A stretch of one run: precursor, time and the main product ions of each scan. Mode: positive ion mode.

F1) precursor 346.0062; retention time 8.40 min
> 30 %: 97.070; 112.097; 258.029; 302.025; 303.015
5–30 %: 95.065; 99.084; 111.082; 113.101; 118.967; 130.960; 285.165; 326.237; 344.281

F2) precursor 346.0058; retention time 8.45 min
> 30 %: 112.102; 258.031; 302.013; 344.272
5–30 %: 95.055; 97.068; 98.969; 99.089; 111.094; 113.094; 125.985; 127.990; 300.017; 303.021

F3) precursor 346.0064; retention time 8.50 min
> 30 %: 112.097; 302.020; 344.280
5–30 %: 111.092; 156.088; 258.026; 285.204; 286.214; 346.004
≤ 5 %: 97.073; 98.973; 99.985; 113.093; 304.016

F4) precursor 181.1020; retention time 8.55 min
> 30 %: 115.050; 165.069
5–30 %: 89.040; 94.061; 103.048; 114.047; 139.053; 141.067; 164.054; 166.079; 178.068
≤ 5 %: 114.850; 131.997

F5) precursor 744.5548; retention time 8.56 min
> 30 %: 603.534; 604.536; 744.557
5–30 %: 95.077; 109.103; 124.996; 293.094; 605.538; 606.558; 691.006; 742.500
≤ 5 %: 104.103; 184.074; 290.157

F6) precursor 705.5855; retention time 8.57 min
> 30 %: 647.016; 705.579
5–30 %: 98.981; 104.118; 124.995; 184.078; 347.025; 587.864; 603.031; 648.026; 691.013; 692.025; 702.467; 703.575

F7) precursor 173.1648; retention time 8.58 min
> 30 %: 130.156
5–30 %: 78.164; 92.902

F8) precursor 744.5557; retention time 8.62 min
> 30 %: 603.529; 604.536; 605.542; 742.496; 744.551
5–30 %: 124.993; 293.091; 294.082; 306.280; 310.302; 369.998; 488.258; 606.560
≤ 5 %: 408.326

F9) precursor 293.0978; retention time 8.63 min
> 30 %: 132.064; 160.055
5–30 %: 61.907; 98.980; 114.061; 114.862; 115.958; 116.979; 151.975; 157.918; 195.152; 231.823; 275.075; 275.169

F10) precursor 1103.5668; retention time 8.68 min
> 30 %: 184.069; 529.077; 758.561; 759.569; 760.585; 761.580; 810.604; 1103.573
5–30 %: 754.545; 780.554; 781.549; 782.573; 812.601; 1101.566

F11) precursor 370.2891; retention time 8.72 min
> 30 %: 370.292
5–30 %: 264.981; 311.218; 324.001
≤ 5 %: 86.026; 95.078; 266.975; 297.204; 306.138; 310.195; 312.220; 351.216; 353.108; 353.360

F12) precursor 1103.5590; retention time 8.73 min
> 30 %: 529.068; 758.570; 759.553; 760.571; 1103.569
5–30 %: 478.329; 575.493; 780.567; 782.559; 808.567; 810.610; 811.593; 812.643; 813.633

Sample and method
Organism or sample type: Homo sapiens
Acquired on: micrOTOF-Q II
Title: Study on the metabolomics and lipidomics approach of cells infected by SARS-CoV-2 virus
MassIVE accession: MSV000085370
